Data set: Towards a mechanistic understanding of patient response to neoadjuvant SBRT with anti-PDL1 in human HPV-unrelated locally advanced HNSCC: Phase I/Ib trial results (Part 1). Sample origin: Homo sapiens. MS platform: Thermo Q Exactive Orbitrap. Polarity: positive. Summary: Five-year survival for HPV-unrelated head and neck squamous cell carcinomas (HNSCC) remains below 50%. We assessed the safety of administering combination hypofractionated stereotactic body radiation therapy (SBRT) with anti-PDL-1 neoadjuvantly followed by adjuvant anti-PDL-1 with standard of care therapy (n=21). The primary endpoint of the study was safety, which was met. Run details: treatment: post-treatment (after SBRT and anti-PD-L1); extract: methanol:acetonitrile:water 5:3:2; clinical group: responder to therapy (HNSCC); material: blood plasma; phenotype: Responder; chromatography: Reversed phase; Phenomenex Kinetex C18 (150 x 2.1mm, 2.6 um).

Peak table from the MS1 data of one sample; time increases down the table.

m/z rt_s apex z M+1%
288.641 228 2.8e5 - -
224.988 228 2.5e5 - -
143.981 228 2.3e5 - -
98.962 228 2.3e5 - -
399.770 228 2.3e5 - -
732.553 228 2.2e5 1 47
289.631 228 1.9e5 - -
69.995 228 1.8e5 - -
208.015 228 1.6e5 - -
140.986 228 1.5e5 - -
165.991 228 1.4e5 - -
310.154 228 1.3e5 - -
420.763 228 1.3e5 2 72
142.991 228 1.1e5 - -
100.510 228 9.4e4 - -
184.018 228 8.6e4 - -
675.543 229 3.3e5 1 34
720.552 229 3.2e5 1 62
468.308 229 2.6e5 - -
780.552 229 2.3e5 1 47
478.293 229 2.2e5 - -
756.553 229 2.1e5 - -
120.026 229 1.9e5 - -
785.651 229 1.4e5 - -
813.683 229 1.3e5 1 81
478.329 229 1.1e5 - -
812.616 229 1.1e5 - -
100.957 229 8.9e4 - -
400.748 229 8.5e4 - -
570.355 229 7.2e4 - -
91.006 229 2.7e5 - -
152.047 229 1.4e5 - -
87.510 229 1.2e5 - -
108.962 229 1.1e5 - -
790.557 229 1.1e5 - -
759.637 229 1.0e5 - -
124.957 229 2.6e5 - -
180.044 229 2.6e5 - -
199.015 229 1.9e5 - -
137.037 229 1.7e5 - -
221.994 229 1.6e5 - -
100.012 229 1.2e5 - -
510.355 229 1.1e5 - -
730.538 229 9.2e4 - -
150.988 229 8.4e4 - -
378.242 229 8.0e4 - -
129.525 229 7.0e4 - -
237.020 230 3.2e5 - -
166.991 230 2.2e5 - -
191.014 230 1.7e5 - -
110.009 230 1.7e5 - -
280.655 230 1.7e5 - -
108.523 230 1.5e5 - -
131.021 230 1.3e5 - -
108.525 230 1.2e5 - -
763.593 230 1.1e5 - -
289.641 230 1.1e5 - -
131.024 230 1.1e5 - -
546.356 230 1.1e5 - -
187.071 230 1.0e5 - -
112.517 230 1.0e5 - -
112.967 230 9.9e4 - -
98.014 230 9.8e4 - -
212.986 230 9.1e4 - -
82.023 230 9.0e4 - -
482.324 230 3.4e5 1 33
544.339 230 3.1e5 1 36
160.984 230 1.5e5 - -
165.983 230 3.0e5 - -
343.286 230 2.9e5 2 29
380.256 230 2.4e5 - -
192.022 230 1.9e5 - -
288.135 230 1.7e5 - -
342.278 230 1.7e5 - -
133.993 230 1.5e5 - -
524.360 230 1.3e5 - -
811.668 230 1.2e5 - -
195.020 230 1.2e5 - -
157.994 230 1.0e5 - -
352.224 230 1.0e5 - -
400.764 230 8.4e4 - -
331.007 230 5.8e4 - -
289.142 230 5.6e4 - -
157.988 231 2.4e5 - -
344.014 231 1.4e5 - -
168.999 231 2.2e5 - -
119.014 231 1.7e5 - -
82.066 231 1.6e5 - -
115.016 231 1.5e5 - -
82.639 231 1.1e5 - -
116.015 231 1.1e5 - -
83.487 231 1.1e5 - -
400.748 231 8.4e4 - -
192.062 231 8.2e4 - -
171.959 231 7.2e4 - -
125.530 231 1.9e5 - -
342.015 231 1.8e5 - -
302.019 232 1.1e5 - -
154.967 232 2.2e5 - -
85.085 232 2.0e5 - -
